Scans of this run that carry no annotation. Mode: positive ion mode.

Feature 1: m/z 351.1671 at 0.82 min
315.144 : 8 / 297.130 : 7 / 268.125 : 6 / 267.120 : 100 / 221.111 : 65
192.083 : 22 / 174.054 : 7 / 164.086 : 6 / 156.043 : 7 / 154.028 : 8
143.095 : 8 / 140.048 : 6 / 138.032 : 7 / 136.015 : 9 / 132.077 : 10
132.056 : 14 / 130.040 : 7 / 120.056 : 6 / 110.043 : 6 / 108.018 : 33
86.067 : 8 / 84.052 : 7

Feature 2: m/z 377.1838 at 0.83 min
359.171 : 9 / 341.161 : 37 / 294.139 : 8 / 293.136 : 50 / 242.087 : 7
217.111 : 10 / 216.106 : 100 / 215.122 : 10 / 199.098 : 7 / 198.094 : 27
186.095 : 6 / 180.082 : 10 / 156.054 : 10 / 150.069 : 27 / 144.079 : 9
142.063 : 6 / 133.026 : 6 / 129.079 : 9 / 116.045 : 13 / 110.045 : 13
86.067 : 7 / 84.052 : 11

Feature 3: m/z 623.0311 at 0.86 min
623.032 : 100 / 558.018 : 28 / 541.008 : 10 / 540.004 : 84 / 477.986 : 34
475.989 : 19 / 457.980 : 4 / 455.982 : 15 / 415.965 : 10 / 413.971 : 11
393.963 : 15 / 353.949 : 4 / 351.951 : 9 / 331.944 : 11 / 289.932 : 5

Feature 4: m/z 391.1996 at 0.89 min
357.193 : 15 / 356.182 : 9 / 355.178 : 41 / 339.181 : 9 / 309.170 : 49
307.154 : 27 / 276.130 : 15 / 231.125 : 11 / 230.123 : 100 / 216.106 : 15
214.090 : 15 / 212.111 : 27 / 196.114 : 11 / 196.079 : 9 / 194.098 : 9
188.052 : 18 / 164.086 : 34 / 146.038 : 9 / 133.025 : 18 / 129.078 : 10
86.067 : 11 / 84.052 : 9

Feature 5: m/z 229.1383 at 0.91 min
117.047 : 5 / 116.045 : 100 / 87.070 : 4 / 86.067 : 66 / 72.050 : 13
70.033 : 40 / 69.038 : 7

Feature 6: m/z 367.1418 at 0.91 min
332.102 : 28 / 303.120 : 15 / 276.109 : 14 / 258.099 : 16 / 238.078 : 20
229.080 : 45 / 218.048 : 12 / 202.067 : 10 / 192.083 : 16 / 188.051 : 100
183.072 : 21 / 178.052 : 53 / 172.039 : 13 / 170.040 : 15 / 168.060 : 16
156.058 : 32 / 146.037 : 66 / 144.058 : 39 / 132.057 : 25 / 130.040 : 38
118.039 : 10 / 110.046 : 15

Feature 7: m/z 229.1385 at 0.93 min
117.049 : 5 / 116.045 : 100 / 110.044 : 3 / 86.067 : 48 / 70.033 : 32

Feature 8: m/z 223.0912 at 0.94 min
186.071 : 8 / 185.063 : 7 / 166.066 : 6 / 121.059 : 6 / 120.055 : 100
108.041 : 10 / 103.027 : 14 / 84.052 : 3

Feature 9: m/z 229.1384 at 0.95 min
117.048 : 4 / 116.045 : 100 / 86.067 : 42 / 70.034 : 29

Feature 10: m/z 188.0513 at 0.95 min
170.039 : 9 / 155.037 : 3 / 146.037 : 28 / 144.057 : 26 / 143.049 : 72
142.041 : 22 / 132.057 : 4 / 127.031 : 3 / 119.040 : 4 / 118.039 : 100
117.033 : 14 / 116.033 : 6 / 115.028 : 36 / 91.026 : 13 / 84.051 : 4

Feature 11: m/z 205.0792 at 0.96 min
188.051 : 10 / 170.040 : 17 / 159.070 : 15 / 155.039 : 4 / 147.042 : 6
146.037 : 76 / 145.058 : 4 / 144.057 : 38 / 143.050 : 38 / 142.042 : 17
132.057 : 27 / 130.041 : 19 / 119.043 : 4 / 118.039 : 100 / 117.033 : 12
115.028 : 20 / 91.025 : 5

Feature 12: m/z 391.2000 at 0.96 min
373.188 : 6 / 356.182 : 4 / 355.177 : 27 / 337.165 : 4 / 309.170 : 13
308.157 : 6 / 307.154 : 32 / 248.134 : 5 / 242.088 : 5 / 231.125 : 13
230.123 : 100 / 229.139 : 5 / 213.116 : 3 / 212.111 : 18 / 196.114 : 3
194.098 : 6 / 184.077 : 3 / 164.085 : 17 / 150.069 : 4 / 128.083 : 5
116.044 : 9 / 86.067 : 4

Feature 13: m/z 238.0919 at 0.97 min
192.083 : 27 / 135.057 : 4 / 133.059 : 6 / 132.056 : 100 / 130.040 : 15
120.055 : 14 / 119.048 : 7 / 117.032 : 14 / 115.028 : 6 / 106.047 : 3
105.043 : 26 / 103.027 : 7 / 91.025 : 5

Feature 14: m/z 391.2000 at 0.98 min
373.189 : 7 / 356.180 : 4 / 355.177 : 25 / 337.166 : 4 / 309.170 : 10
308.157 : 6 / 307.154 : 33 / 248.135 : 6 / 242.088 : 6 / 231.126 : 12
230.123 : 100 / 229.138 : 5 / 213.116 : 4 / 212.111 : 18 / 194.098 : 6
164.086 : 14 / 150.069 : 3 / 116.045 : 8 / 86.067 : 5

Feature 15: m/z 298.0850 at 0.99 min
281.133 : 3 / 226.089 : 7 / 186.094 : 3 / 167.070 : 5 / 166.064 : 6
166.042 : 3 / 164.073 : 4 / 138.044 : 5 / 136.038 : 100 / 132.056 : 5
129.078 : 4 / 121.058 : 15 / 120.055 : 26 / 116.047 : 4 / 110.044 : 28
86.067 : 6 / 84.050 : 5 / 84.016 : 5 / 70.034 : 4

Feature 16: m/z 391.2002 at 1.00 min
373.189 : 6 / 356.181 : 3 / 355.178 : 26 / 337.166 : 3 / 309.168 : 7
308.158 : 5 / 307.154 : 34 / 248.135 : 5 / 242.088 : 5 / 231.125 : 13
230.123 : 100 / 229.138 : 6 / 213.116 : 3 / 212.111 : 19 / 194.098 : 5
170.061 : 5 / 168.082 : 3 / 164.085 : 13 / 128.082 : 4 / 116.045 : 11
86.068 : 4

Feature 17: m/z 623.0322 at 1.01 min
623.031 : 100 / 559.018 : 4 / 558.015 : 27 / 541.008 : 7 / 540.004 : 92
477.985 : 32 / 475.989 : 17 / 457.980 : 5 / 455.983 : 17 / 415.965 : 10
413.971 : 10 / 393.964 : 17 / 373.956 : 4 / 353.949 : 4 / 351.952 : 6
331.945 : 9 / 289.930 : 4

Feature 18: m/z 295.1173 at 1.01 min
250.093 : 4 / 231.096 : 10 / 202.068 : 3 / 186.072 : 7 / 178.066 : 4
168.082 : 5 / 166.066 : 24 / 166.038 : 3 / 156.054 : 5 / 149.037 : 5
136.053 : 9 / 132.056 : 20 / 131.025 : 4 / 130.063 : 4 / 130.040 : 5
129.078 : 7 / 121.058 : 8 / 120.055 : 100 / 110.044 : 10 / 84.053 : 7
84.014 : 28 / 70.034 : 4

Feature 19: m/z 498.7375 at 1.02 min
491.232 : 25 / 422.209 : 15 / 394.211 : 12 / 310.123 : 11 / 309.120 : 47
292.091 : 10 / 291.107 : 13 / 229.102 : 9 / 218.096 : 33 / 211.090 : 13
202.108 : 11 / 201.105 : 100 / 201.068 : 21 / 183.094 : 55 / 156.080 : 11
147.054 : 62 / 130.026 : 60 / 110.044 : 31 / 102.027 : 17 / 101.044 : 9
84.015 : 22 / 72.049 : 10

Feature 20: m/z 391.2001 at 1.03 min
373.188 : 5 / 356.182 : 4 / 355.177 : 27 / 337.165 : 4 / 309.169 : 5
308.157 : 7 / 307.153 : 32 / 248.134 : 4 / 242.087 : 5 / 231.126 : 12
230.123 : 100 / 229.139 : 8 / 213.116 : 3 / 212.111 : 16 / 194.099 : 5
170.060 : 4 / 164.085 : 12 / 128.082 : 5 / 116.045 : 12 / 86.067 : 5

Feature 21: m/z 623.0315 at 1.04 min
623.032 : 100 / 558.014 : 26 / 541.007 : 10 / 540.004 : 86 / 477.986 : 30
475.990 : 17 / 457.979 : 5 / 455.981 : 15 / 415.964 : 10 / 413.972 : 11
393.964 : 17 / 353.946 : 4 / 351.952 : 6 / 331.944 : 6 / 269.925 : 4

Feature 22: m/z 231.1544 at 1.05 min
132.078 : 6 / 116.044 : 30 / 86.067 : 34 / 73.054 : 4 / 72.050 : 100
70.034 : 14

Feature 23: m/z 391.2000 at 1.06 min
373.187 : 6 / 356.182 : 6 / 355.177 : 32 / 337.166 : 4 / 309.169 : 9
308.156 : 6 / 307.153 : 36 / 248.134 : 5 / 242.086 : 5 / 231.127 : 15
230.123 : 100 / 229.138 : 8 / 216.105 : 9 / 213.116 : 5 / 212.112 : 19
194.099 : 6 / 170.060 : 4 / 164.086 : 12 / 132.079 : 4 / 128.083 : 6
116.045 : 11 / 86.067 : 5

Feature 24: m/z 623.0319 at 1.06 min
623.032 : 100 / 558.014 : 30 / 541.003 : 10 / 540.004 : 91 / 477.985 : 31
475.988 : 19 / 457.977 : 4 / 455.983 : 14 / 415.967 : 11 / 413.971 : 13
393.963 : 19 / 353.948 : 5 / 351.949 : 6 / 333.939 : 4 / 331.945 : 9
289.930 : 6

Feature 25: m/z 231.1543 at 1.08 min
175.098 : 4 / 132.078 : 8 / 116.044 : 24 / 86.067 : 29 / 73.053 : 4
72.049 : 100 / 70.034 : 16

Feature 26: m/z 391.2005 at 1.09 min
373.187 : 7 / 357.192 : 12 / 355.178 : 30 / 339.183 : 15 / 309.169 : 39
308.158 : 7 / 307.153 : 49 / 248.134 : 7 / 242.088 : 9 / 231.126 : 14
230.123 : 100 / 229.138 : 8 / 216.106 : 51 / 212.110 : 23 / 210.096 : 10
198.095 : 17 / 194.098 : 6 / 182.098 : 12 / 180.082 : 9 / 164.086 : 17
150.069 : 20 / 116.045 : 12

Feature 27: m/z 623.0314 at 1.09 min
623.031 : 100 / 559.014 : 4 / 558.016 : 29 / 541.003 : 8 / 540.003 : 84
477.984 : 30 / 475.989 : 15 / 457.979 : 4 / 455.982 : 14 / 415.968 : 10
413.972 : 11 / 393.963 : 18 / 351.953 : 6 / 331.943 : 8 / 289.932 : 5

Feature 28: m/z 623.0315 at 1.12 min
623.032 : 100 / 558.014 : 25 / 541.005 : 8 / 540.003 : 80 / 477.985 : 28
475.989 : 16 / 457.981 : 4 / 455.983 : 15 / 415.967 : 12 / 413.971 : 10
393.963 : 16 / 353.947 : 5 / 351.951 : 5 / 331.942 : 8 / 289.931 : 5

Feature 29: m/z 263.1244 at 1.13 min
263.125 : 13 / 209.016 : 3 / 201.121 : 4 / 168.992 : 3 / 166.064 : 5
164.083 : 3 / 161.025 : 6 / 154.980 : 7 / 132.058 : 5 / 128.998 : 8
125.000 : 3 / 120.056 : 22 / 116.961 : 4 / 110.045 : 8 / 71.035 : 4
70.033 : 100

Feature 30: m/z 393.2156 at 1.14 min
373.185 : 8 / 357.192 : 17 / 355.178 : 24 / 339.181 : 16 / 310.172 : 14
309.169 : 80 / 307.154 : 37 / 263.162 : 8 / 231.127 : 12 / 230.122 : 100
229.138 : 10 / 217.111 : 9 / 216.105 : 63 / 212.111 : 17 / 210.095 : 11
198.094 : 23 / 194.098 : 10 / 182.098 : 15 / 180.083 : 13 / 164.086 : 15
150.069 : 45 / 116.045 : 10

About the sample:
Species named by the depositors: Several mushrooms species
MS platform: impact HD
Study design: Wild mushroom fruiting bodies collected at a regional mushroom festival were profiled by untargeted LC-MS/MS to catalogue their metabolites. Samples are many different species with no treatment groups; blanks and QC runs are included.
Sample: setting: wild collected, mushroom festival, rural; extract: methanol; material: mushroom fruiting body tissue
Project: Mount Pisgah Mushrooms 2019 Samples
